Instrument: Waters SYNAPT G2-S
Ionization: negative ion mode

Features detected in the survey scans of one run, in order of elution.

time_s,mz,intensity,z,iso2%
267,297.169,2.1e2,-,-
268,241.144,1.6e3,-,-
268,230.138,1.3e3,-,-
268,299.185,5.0e2,-,-
268,265.143,4.2e2,-,-
268,379.013,3.4e2,-,-
268,323.059,3.1e2,-,-
268,317.197,3.0e2,-,-
269,273.170,2.5e3,1,-
269,269.138,2.0e3,-,-
269,347.121,6.3e2,-,-
269,194.044,6.2e2,-,-
269,150.055,5.1e2,-,-
269,301.147,4.7e2,-,-
269,106.066,3.6e2,-,-
269,180.103,2.9e2,-,-
269,341.158,2.8e2,-,-
269,349.127,2.7e2,-,-
269,163.040,2.6e2,-,-
270,243.123,1.5e3,1,-
270,427.197,6.7e2,-,-
270,413.076,6.0e2,-,-
270,237.124,5.9e2,-,-
270,548.295,5.6e2,-,-
270,388.103,4.9e2,-,-
270,404.127,4.1e2,-,-
270,289.165,3.3e2,-,-
270,425.141,3.0e2,-,-
270,183.103,2.9e2,-,-
270,466.100,2.8e2,-,-
270,509.191,2.3e2,-,-
270,280.119,2.1e2,-,-
271,187.006,2.5e3,-,-
271,398.112,2.0e3,1,-
271,575.273,1.7e3,-,-
271,368.079,1.6e3,1,-
271,321.010,1.2e3,-,-
271,387.166,1.2e3,1,-
271,155.107,1.1e3,-,-
271,522.201,8.5e2,1,-
271,621.269,8.4e2,-,-
271,627.286,6.1e2,-,-
271,374.168,5.2e2,-,-
271,206.154,4.5e2,-,-
271,378.156,3.8e2,-,-
271,347.206,3.3e2,-,-
271,564.314,2.5e2,-,-
271,506.209,2.2e2,-,-
271,323.083,2.1e2,-,-
271,357.114,2.0e2,-,-
271,386.997,2.0e2,-,-
272,198.113,2.0e3,-,-
272,403.159,1.0e3,-,-
272,551.271,9.7e2,-,-
272,428.167,5.4e2,-,-
272,352.106,5.2e2,-,-
272,177.001,4.3e2,-,-
272,229.016,3.2e2,-,-
272,689.254,2.5e2,-,-
272,286.108,2.1e2,-,-
272,200.100,2.1e2,-,-
273,171.101,1.4e3,-,-
273,319.139,8.8e2,-,-
273,433.113,8.2e2,-,-
273,431.190,7.5e2,-,-
273,153.091,4.3e2,-,-
273,212.093,3.4e2,-,-
273,138.027,2.2e2,-,-
274,383.170,2.3e3,1,-
274,473.072,2.3e3,1,5
274,435.222,2.3e3,1,-
274,297.040,8.0e2,-,-
274,455.276,6.9e2,-,-
274,267.124,5.8e2,-,-
274,637.138,5.4e2,-,-
274,212.000,4.4e2,-,-
274,363.165,3.8e2,-,-
274,337.038,2.9e2,-,-
274,244.071,2.8e2,-,-
274,265.104,2.7e2,-,-
274,430.215,2.6e2,-,-
274,299.020,2.5e2,-,-
274,322.015,2.2e2,-,-
275,505.099,3.2e3,1,-
275,254.100,2.8e3,-,-
275,142.123,2.8e3,-,-
275,316.071,1.7e3,-,-
275,411.191,1.6e3,-,-
275,329.066,1.3e3,-,-
275,286.038,1.2e3,1,-
275,457.186,1.1e3,-,-
275,231.123,6.3e2,-,-
275,346.131,4.3e2,-,-
275,379.143,3.5e2,-,-
275,226.030,2.6e2,-,-
275,107.049,2.5e2,-,-
275,266.123,2.5e2,-,-
277,395.164,2.7e3,-,-
277,465.197,7.2e2,-,-
277,397.153,4.6e2,-,-
277,292.128,3.7e2,-,-
277,271.066,3.7e2,-,-
277,441.177,3.6e2,-,-
277,295.129,3.0e2,-,-
277,116.928,2.9e2,-,-
277,253.144,2.6e2,-,-
277,173.081,2.5e2,-,-
277,204.976,2.5e2,-,-
278,285.170,1.8e3,1,-
278,359.170,5.3e2,-,-
278,461.206,3.4e2,-,-
278,405.177,2.1e2,-,-
278,360.149,2.0e2,-,-
279,267.160,3.7e3,-,-
279,433.208,1.3e3,1,-
279,165.092,5.5e2,-,-
279,185.118,5.1e2,-,-
279,598.123,3.5e2,-,-
279,299.185,3.0e2,-,-
279,179.070,2.9e2,-,-
279,283.154,2.8e2,-,-
279,419.136,2.4e2,-,-
280,219.138,1.8e3,-,-
280,419.098,1.7e3,1,-
280,331.116,1.4e3,1,-
280,393.083,3.9e2,-,-
280,349.166,2.3e2,-,-
280,333.192,2.1e2,-,-
281,563.176,2.4e3,1,-
281,243.102,2.1e3,-,-
281,329.100,1.5e3,-,-
281,247.058,1.2e3,1,-
281,137.097,5.3e2,-,-
281,363.075,3.9e2,-,-
281,228.079,3.6e2,-,-
281,391.071,3.6e2,-,-
281,286.166,3.1e2,-,-
281,199.113,3.0e2,-,-
281,313.165,2.9e2,-,-
281,213.112,2.7e2,-,-
281,107.050,2.5e2,-,-
281,121.030,2.4e2,-,-
282,514.234,1.6e3,1,-
282,282.134,1.5e3,-,-
282,380.174,9.8e2,1,-
282,217.124,5.1e2,-,-
282,181.086,3.4e2,-,-
282,251.127,3.3e2,-,-
282,169.123,3.0e2,-,-
282,179.107,2.8e2,-,-
282,631.179,2.3e2,-,-
282,638.142,2.0e2,-,-
282,178.049,2.0e2,-,-
283,387.201,2.4e3,1,-
283,199.097,1.4e3,-,-
283,383.170,1.3e3,1,-
283,184.097,7.7e2,-,-
283,265.120,4.2e2,-,-
283,259.027,3.5e2,-,-
283,238.108,3.4e2,-,-
283,244.155,2.5e2,-,-
283,267.084,2.2e2,-,-
284,363.165,1.3e3,-,-
284,265.144,7.7e2,-,-
284,256.154,5.2e2,-,-
284,271.155,4.3e2,-,-
284,375.165,3.8e2,-,-
284,245.138,3.7e2,-,-
284,304.913,2.0e2,-,-
285,198.113,2.3e3,1,-
285,333.130,3.3e2,-,-
285,373.150,2.7e2,-,-
286,385.186,2.0e3,1,-
286,361.187,1.7e3,1,-
286,351.017,1.6e3,-,-
286,447.129,1.3e3,-,-
286,389.144,9.4e2,1,-
286,130.966,6.8e2,-,-
286,271.062,6.1e2,1,-
286,405.173,5.7e2,1,-
286,193.034,4.7e2,-,-
286,253.144,4.0e2,-,-
286,431.225,2.4e2,-,-
286,362.185,2.0e2,-,-
288,347.171,3.0e3,1,-
288,377.195,1.1e3,-,-
288,475.088,6.1e2,-,-
288,212.002,5.3e2,-,-
288,343.086,5.3e2,-,-
288,200.128,3.3e2,-,-
288,411.977,2.1e2,-,-
289,488.158,2.7e3,1,-
289,347.205,6.9e2,-,-
289,267.159,4.8e2,-,-
289,431.190,4.2e2,-,-
289,185.118,3.4e2,-,-
289,255.159,2.4e2,-,-
290,186.113,2.5e3,1,-
290,321.154,9.7e2,-,-
290,284.150,5.9e2,-,-
